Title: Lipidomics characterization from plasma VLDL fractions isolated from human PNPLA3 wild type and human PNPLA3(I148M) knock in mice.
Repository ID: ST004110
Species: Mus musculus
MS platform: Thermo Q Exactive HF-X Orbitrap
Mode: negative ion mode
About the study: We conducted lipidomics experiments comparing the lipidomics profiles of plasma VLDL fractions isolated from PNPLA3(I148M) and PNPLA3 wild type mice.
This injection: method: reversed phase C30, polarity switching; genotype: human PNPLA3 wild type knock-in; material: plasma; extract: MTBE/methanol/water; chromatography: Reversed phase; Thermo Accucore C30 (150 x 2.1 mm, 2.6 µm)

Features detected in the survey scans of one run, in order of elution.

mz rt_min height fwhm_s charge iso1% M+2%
218.0780 14.69 1.2e5 60 - - -
229.0504 14.69 8.9e4 9 - - -
304.1265 14.69 8.3e4 11 - - -
400.1087 14.69 8.0e4 29 - - -
543.0272 14.69 7.7e4 11 - - -
235.9192 14.69 7.1e4 8 - - -
315.1036 14.69 6.9e4 9 - - -
356.1193 14.70 7.7e4 5 - - -
413.0908 14.72 1.0e5 56 - - -
701.5852 14.72 6.8e4 10 - - -
372.1269 14.75 7.1e4 12 - - -
248.9367 14.76 1.7e5 17 - - -
231.0482 14.76 7.2e4 16 - - -
383.1187 14.76 6.9e4 11 - - -
249.9638 14.78 1.4e5 9 - - -
560.8762 14.79 2.9e5 6 - - -
350.8677 14.79 1.5e5 7 - - -
862.5978 14.79 1.1e5 11 1 75 -
303.9139 14.79 1.0e5 13 - - -
396.8915 14.79 1.0e5 43 - - -
225.8969 14.79 7.4e4 7 - - -
243.0604 14.81 1.1e5 32 - - -
634.8813 14.81 6.8e4 31 - - -
358.8990 14.82 1.6e5 6 - - -
312.9113 14.82 1.5e5 15 - - -
892.6093 14.84 1.5e5 13 - - -
562.8745 14.84 1.1e5 12 - - -
803.5657 14.84 7.4e4 18 - - -
616.8704 14.84 6.7e4 15 - - -
362.9414 14.84 6.6e4 5 - - -
248.8298 14.85 1.0e5 20 - - -
511.4739 14.87 6.9e4 15 - - -
248.9492 14.88 2.6e5 47 - - -
868.6083 14.88 1.1e5 13 - - -
248.7296 14.89 1.0e5 13 - - -
913.5832 14.89 9.7e4 5 - - -
893.6116 14.89 8.7e4 10 - - -
576.8824 14.89 7.5e4 32 - - -
248.9451 14.91 2.8e5 5 - - -
750.5459 14.92 1.2e5 15 - - -
384.9484 14.92 8.1e4 8 - - -
455.4114 14.92 7.7e4 23 - - -
249.2146 14.92 7.4e4 12 - - -
403.0930 14.94 9.6e4 16 - - -
866.6296 14.94 8.4e4 8 - - -
325.1844 14.94 7.8e4 29 - - -
485.1618 14.94 7.1e4 12 - - -
840.6145 14.95 1.2e5 9 1 51 -
616.8704 14.95 9.4e4 47 - - -
800.5611 14.95 8.5e4 7 - - -
638.8128 14.97 7.1e4 23 - - -
818.5932 15.03 3.1e5 13 1 56 -
358.8991 15.03 1.9e5 7 - - -
239.9027 15.03 7.7e4 19 - - -
793.6302 15.03 7.1e4 19 - - -
231.0485 15.03 7.1e4 13 - - -
788.5832 15.04 8.6e4 9 - - -
636.8780 15.04 6.7e4 11 - - -
658.8203 15.06 1.0e5 7 - - -
314.1091 15.06 8.6e4 12 - - -
357.1528 15.06 8.6e4 24 - - -
857.5646 15.06 7.2e4 6 - - -
924.5966 15.07 2.1e5 12 1 69 -
882.6205 15.07 1.0e5 14 - - -
466.9448 15.07 7.2e4 12 - - -
494.8533 15.07 7.0e4 6 - - -
666.5103 15.07 6.9e4 9 - - -
842.5327 15.09 9.2e4 8 - - -
315.0824 15.09 8.2e4 19 - - -
841.6464 15.10 6.7e4 6 - - -
352.8543 15.12 1.5e5 11 - - -
232.9318 15.12 8.5e4 12 - - -
864.6136 15.13 1.7e5 13 1 61 -
262.9896 15.15 1.1e5 31 - - -
427.9715 15.15 7.3e4 23 - - -
218.0781 15.15 7.1e4 11 - - -
245.9888 15.15 6.7e4 16 - - -
248.7298 15.16 1.0e5 6 - - -
227.0280 15.19 6.8e4 35 - - -
228.9822 15.19 6.6e4 16 - - -
764.5819 15.21 2.0e5 13 - - -
247.7950 15.21 1.0e5 35 - - -
838.5982 15.21 8.7e4 11 - - -
311.1693 15.22 7.9e4 36 - - -
238.0077 15.24 9.7e4 76 - - -
329.1584 15.25 7.8e4 22 - - -
313.0468 15.25 7.5e4 11 - - -
249.0052 15.27 2.9e5 23 - - -
248.9328 15.27 1.1e5 5 - - -
765.5847 15.27 9.3e4 14 - - -
403.0930 15.28 1.3e5 40 - - -
228.9053 15.28 7.9e4 16 - - -
371.9017 15.28 7.1e4 12 - - -
700.5297 15.31 1.1e5 9 - - -
259.9359 15.31 7.3e4 12 - - -
325.9554 15.31 6.7e4 7 - - -
768.5561 15.33 1.5e5 7 - - -
231.1102 15.33 8.3e4 22 - - -
331.1127 15.33 6.8e4 13 - - -
296.9819 15.34 2.3e5 140 - - -
249.1171 15.34 1.0e5 32 - - -
235.9192 15.34 7.2e4 15 - - -
249.2139 15.34 6.7e4 10 - - -
844.5493 15.37 1.5e5 5 - - -
239.9028 15.37 6.9e4 9 - - -
312.9110 15.37 6.7e4 6 - - -
378.9187 15.39 1.8e5 47 - - -
342.0534 15.39 6.9e4 29 - - -
301.1150 15.40 6.6e4 8 - - -
793.6299 15.43 9.1e4 9 - - -
262.9896 15.43 8.3e4 15 - - -
840.9460 15.45 9.0e4 35 - - -
456.8979 15.45 7.2e4 23 - - -
288.9365 15.48 8.8e4 32 - - -
602.8545 15.48 6.6e4 6 - - -
642.8069 15.48 6.6e4 6 - - -
590.8978 15.49 9.9e4 37 - - -
457.1667 15.49 7.4e4 11 - - -
818.5328 15.49 6.6e4 6 - - -
212.9105 15.52 2.6e5 8 - - -
248.8305 15.52 1.1e5 28 - - -
218.0780 15.52 8.5e4 15 - - -
882.6242 15.54 2.3e5 7 1 59 -
248.9366 15.54 1.3e5 14 - - -
840.6136 15.55 2.5e5 15 - - -
701.5847 15.57 1.0e5 21 - - -
232.9319 15.57 9.1e4 27 - - -
472.9355 15.57 8.0e4 11 - - -
239.9027 15.58 8.3e4 17 - - -
466.9447 15.58 7.2e4 5 - - -
235.9194 15.58 7.0e4 5 - - -
259.9358 15.58 7.0e4 12 - - -
244.1065 15.58 6.8e4 11 - - -
203.0599 15.58 6.7e4 62 - - -
237.0756 15.60 9.1e4 64 - - -
841.6165 15.61 1.4e5 11 - - -
290.1193 15.63 9.4e4 25 - - -
356.9011 15.64 2.6e5 4 - - -
248.7297 15.64 1.1e5 23 - - -
337.9063 15.66 1.5e5 18 - - -
778.5751 15.66 7.6e4 5 - - -
264.9340 15.66 7.6e4 7 - - -
897.6329 15.66 6.8e4 7 - - -
658.8202 15.67 7.0e4 22 - - -
248.8265 15.69 8.9e4 16 - - -
385.1344 15.69 6.6e4 6 - - -
225.8969 15.69 6.6e4 9 - - -
371.9015 15.70 8.1e4 15 - - -
906.6242 15.70 8.1e4 11 1 66 -
249.0142 15.72 8.3e4 13 - - -
573.8912 15.72 6.7e4 15 - - -
294.9537 15.73 1.2e5 27 - - -
362.9415 15.73 9.0e4 29 - - -
357.1526 15.73 8.7e4 56 - - -
384.9484 15.75 7.8e4 43 - - -
508.8936 15.75 6.9e4 19 - - -
726.5458 15.78 3.0e5 7 1 65 -
248.9063 15.78 2.6e5 4 - - -
816.6138 15.78 1.4e5 19 1 72 -
427.1562 15.78 9.7e4 22 - - -
230.0975 15.78 9.0e4 20 - - -
731.6235 15.78 8.2e4 22 - - -
820.5488 15.78 7.8e4 6 - - -
224.9118 15.81 1.3e5 50 - - -
458.8949 15.81 8.2e4 33 - - -
357.1167 15.81 8.1e4 6 - - -
249.0020 15.82 2.8e5 4 - - -
859.6276 15.82 9.8e4 11 - - -
499.4359 15.82 9.1e4 28 - - -
235.9192 15.82 8.0e4 25 - - -
690.9554 15.82 7.3e4 17 - - -
778.5767 15.84 2.0e5 5 1 39 -
835.6183 15.84 1.9e5 11 - - -
472.9360 15.84 1.0e5 16 - - -
968.5833 15.84 9.8e4 11 - - -
358.0863 15.84 7.5e4 54 - - -
685.5900 15.85 1.5e5 9 1 38 -
231.0485 15.85 6.7e4 8 - - -
923.6492 15.87 1.7e5 9 1 62 -
300.0815 15.87 1.1e5 35 - - -
218.0780 15.87 9.5e4 60 - - -
209.1541 15.87 9.2e4 46 - - -
514.9213 15.87 8.5e4 20 - - -
457.1670 15.87 8.0e4 30 - - -
230.0413 15.87 7.7e4 68 - - -
231.1100 15.87 6.9e4 8 - - -
622.8618 15.88 2.1e5 223 - - -
325.1844 15.88 9.3e4 79 - - -
793.6304 15.88 8.8e4 16 - - -
555.4986 15.88 8.7e4 13 - - -
870.6241 15.88 7.4e4 6 - - -
483.4426 15.89 1.4e5 81 - - -
280.0899 15.91 1.0e5 114 - - -
285.9092 15.91 9.6e4 106 - - -
372.1270 15.91 8.9e4 53 - - -
638.8131 15.91 7.3e4 11 - - -
216.1177 15.91 6.9e4 33 - - -
484.9548 15.92 1.1e5 36 - - -
642.8074 15.92 1.0e5 35 - - -
466.9447 15.92 9.1e4 17 - - -
542.8547 15.92 6.9e4 12 - - -
247.9837 15.92 6.6e4 5 - - -
770.9611 15.94 1.0e5 35 - - -
640.8102 15.94 1.0e5 39 - - -
249.1180 15.94 9.6e4 34 - - -
344.0908 15.94 9.2e4 41 - - -
427.9713 15.94 8.8e4 21 - - -
428.1015 15.94 8.2e4 30 - - -
331.1128 15.94 7.3e4 23 - - -
342.0535 15.94 7.0e4 13 - - -
455.4113 15.94 6.6e4 30 - - -
249.0399 15.95 2.3e5 5 - - -
311.1691 15.95 9.6e4 46 - - -
313.0467 15.95 8.6e4 17 - - -
522.9102 15.95 7.5e4 14 - - -
232.9318 15.97 9.5e4 22 - - -
456.8984 15.97 7.4e4 17 - - -
288.9365 15.97 7.4e4 8 - - -
588.8356 15.97 7.0e4 6 - - -
582.8818 15.97 6.7e4 17 - - -
534.9315 15.98 9.2e4 69 - - -
231.0485 15.98 8.4e4 21 - - -
312.9113 16.00 8.9e4 8 - - -
756.9456 16.00 8.8e4 112 - - -
278.1109 16.00 8.5e4 42 - - -
224.9083 16.01 1.2e5 7 - - -
652.8282 16.01 1.0e5 36 - - -
225.8969 16.01 6.7e4 15 - - -
249.0018 16.03 3.0e5 47 - - -
540.9240 16.03 6.8e4 19 - - -
744.5559 16.07 1.2e5 9 - - -
248.8286 16.08 8.9e4 6 - - -
212.9105 16.10 2.0e5 13 - - -
800.6263 16.10 1.2e5 5 - - -
371.9014 16.10 1.1e5 7 - - -
228.9053 16.10 8.8e4 28 - - -
882.6250 16.11 2.5e5 10 1 56 21
248.9493 16.13 2.0e5 18 - - -
248.8264 16.13 8.8e4 13 - - -
329.1585 16.13 7.0e4 23 - - -
231.1101 16.14 9.0e4 37 - - -
362.9415 16.16 7.7e4 22 - - -
638.8135 16.16 7.2e4 8 - - -
224.9088 16.17 1.1e5 12 - - -
677.5454 16.17 1.1e5 9 - - -
897.6320 16.17 7.0e4 8 - - -
257.9394 16.19 1.9e5 173 - - -
852.6580 16.19 1.1e5 5 - - -
472.9356 16.19 6.8e4 9 - - -
248.9371 16.22 1.3e5 16 - - -
609.5581 16.22 1.2e5 8 - - -
239.9028 16.22 6.7e4 5 - - -
259.9358 16.23 7.7e4 12 - - -
560.8765 16.25 6.7e4 8 - - -
227.0281 16.26 7.9e4 27 - - -
616.8705 16.29 6.7e4 28 - - -
249.2140 16.31 8.9e4 12 - - -
427.9715 16.32 9.9e4 14 - - -
384.9485 16.34 1.1e5 60 - - -
888.6793 16.34 8.3e4 6 - - -
754.5774 16.35 7.3e4 5 - - -
262.9895 16.35 7.2e4 42 - - -
248.8300 16.38 1.0e5 15 - - -
386.1297 16.38 8.8e4 17 - - -
758.9430 16.38 7.1e4 7 - - -
498.7847 16.40 2.0e5 6 - - -
247.9833 16.40 1.0e5 14 - - -
232.9319 16.40 9.8e4 16 - - -
225.8969 16.40 8.2e4 20 - - -
371.9016 16.40 7.2e4 25 - - -
235.9192 16.41 7.5e4 31 - - -
248.9492 16.43 2.2e5 5 - - -
770.9603 16.43 8.3e4 23 - - -
466.9444 16.43 7.1e4 24 - - -
467.9483 16.43 6.6e4 11 - - -
560.8762 16.46 2.0e5 8 - - -
828.5915 16.46 1.3e5 5 - - -
312.9111 16.46 1.0e5 11 - - -
731.6223 16.46 9.1e4 23 - - -
778.5754 16.46 9.1e4 14 - - -
219.0983 16.46 7.2e4 58 - - -
539.5049 16.47 7.2e4 7 - - -
358.8994 16.52 8.9e4 11 - - -
231.0485 16.53 9.4e4 14 - - -
259.9358 16.53 7.7e4 11 - - -
288.9364 16.55 8.2e4 27 - - -
248.9368 16.59 1.3e5 14 - - -
552.9422 16.59 9.7e4 6 - - -
762.6021 16.59 9.4e4 37 - - -
245.9889 16.59 7.4e4 16 - - -
325.9560 16.61 6.6e4 5 - - -
817.6463 16.62 3.0e5 12 - - -
425.4003 16.62 9.2e4 26 - - -
846.6232 16.64 1.1e5 12 - - -
514.8936 16.64 1.1e5 128 - - -
362.9414 16.64 8.9e4 19 - - -
357.1528 16.64 8.6e4 24 - - -
590.8979 16.64 7.7e4 19 - - -
582.8823 16.64 7.7e4 15 - - -
239.9029 16.64 7.2e4 9 - - -
329.1585 16.64 6.7e4 13 - - -
642.8070 16.65 7.2e4 26 - - -
818.6480 16.67 1.3e5 12 - - -
484.9549 16.67 8.7e4 10 - - -
624.8594 16.68 1.0e5 121 - - -
830.5985 16.68 8.2e4 12 - - -
287.0693 16.68 7.9e4 14 - - -
582.9084 16.68 6.7e4 15 - - -
780.5930 16.70 2.2e5 6 1 32 -
248.8279 16.70 1.1e5 10 - - -
690.9556 16.70 9.5e4 8 - - -
892.6439 16.70 9.0e4 12 - - -
315.0820 16.70 8.9e4 52 - - -
278.1108 16.73 8.5e4 25 - - -
301.5249 16.73 6.8e4 7 - - -
248.9493 16.75 2.4e5 19 - - -
403.0930 16.75 1.2e5 64 - - -
399.9598 16.75 7.2e4 5 - - -
701.5849 16.77 1.0e5 135 - - -
467.9483 16.77 7.7e4 9 - - -
719.5872 16.77 6.6e4 16 - - -
353.9547 16.79 1.1e5 60 - - -
259.9359 16.79 6.9e4 6 - - -
728.5605 16.81 7.8e4 5 - - -
250.9643 16.81 7.0e4 10 - - -
1029.8724 16.82 7.9e4 26 - - -
287.0695 16.84 1.2e5 37 - - -
249.1172 16.84 9.3e4 34 - - -
344.0908 16.84 8.3e4 22 - - -
539.5053 16.84 7.2e4 17 - - -
414.9850 16.84 6.6e4 5 - - -
311.1691 16.85 1.1e5 53 - - -
658.8208 16.85 6.8e4 5 - - -
818.6296 16.85 6.7e4 5 - - -
843.6613 16.88 3.0e5 9 1 51 -
224.9120 16.89 1.4e5 41 - - -
248.7294 16.89 1.0e5 22 - - -
342.0533 16.89 7.7e4 18 - - -
247.7950 16.91 8.7e4 74 - - -
209.9263 16.91 7.9e4 7 - - -
640.8107 16.92 1.0e5 22 - - -
762.6031 16.92 9.0e4 6 - - -
249.0233 16.94 2.0e5 17 - - -
248.8279 16.94 1.1e5 14 - - -
709.6472 16.94 1.0e5 65 - - -
228.9053 16.94 1.0e5 15 - - -
331.1126 16.94 7.9e4 14 - - -
399.1502 16.94 7.1e4 13 - - -
212.9106 16.96 2.2e5 6 - - -
304.9143 16.96 1.1e5 129 - - -
772.9583 16.96 1.0e5 21 - - -
514.9211 16.96 8.4e4 14 - - -
314.1090 16.96 7.5e4 9 - - -
454.4353 16.96 6.8e4 12 - - -
384.0834 16.96 6.7e4 4 - - -
847.6484 16.97 1.2e5 9 - - -
940.6875 16.97 9.0e4 9 - - -
225.8969 16.97 7.5e4 8 - - -
499.4360 16.99 1.9e5 21 - - -
793.6297 16.99 1.3e5 9 - - -
414.1247 16.99 1.1e5 85 - - -
219.0984 16.99 9.5e4 7 - - -
427.1563 16.99 9.3e4 14 - - -
214.4251 16.99 8.4e4 7 - - -
590.8978 16.99 7.7e4 5 - - -
485.1619 16.99 7.7e4 24 - - -
534.9312 16.99 7.3e4 12 - - -
453.4317 17.00 1.6e5 33 - - -
568.8930 17.00 1.3e5 33 - - -
214.4191 17.00 1.1e5 11 - - -
690.9555 17.00 8.7e4 43 - - -
472.9361 17.00 8.0e4 23 - - -
500.9064 17.00 7.7e4 17 - - -
400.1091 17.00 7.5e4 13 - - -
993.6522 17.02 2.4e5 10 1 60 -
730.5771 17.02 2.0e5 10 1 63 -
868.6452 17.02 1.3e5 9 - - -
550.9454 17.02 1.2e5 17 - - -
427.9714 17.02 1.0e5 12 - - -
413.0906 17.02 1.0e5 64 - - -
582.9091 17.02 8.8e4 50 - - -
455.4115 17.02 7.7e4 22 - - -
602.8541 17.02 7.2e4 9 - - -
385.1344 17.02 7.0e4 14 - - -
214.6705 17.02 6.7e4 7 - - -
797.6547 17.03 1.9e5 10 1 81 -
1061.6385 17.03 1.2e5 7 - - -
353.9548 17.03 9.0e4 6 - - -
536.8641 17.03 8.8e4 44 - - -
357.1525 17.03 8.1e4 14 - - -
468.4510 17.03 7.5e4 13 - - -
1129.6281 17.03 7.5e4 7 - - -
528.4698 17.03 6.7e4 10 - - -
386.1299 17.04 1.0e5 37 - - -
658.8194 17.04 8.1e4 12 - - -
466.9448 17.04 7.0e4 12 - - -
294.1793 17.04 7.0e4 5 - - -
428.1016 17.04 6.8e4 28 - - -
429.1360 17.04 6.6e4 5 - - -
457.1670 17.06 1.1e5 21 - - -
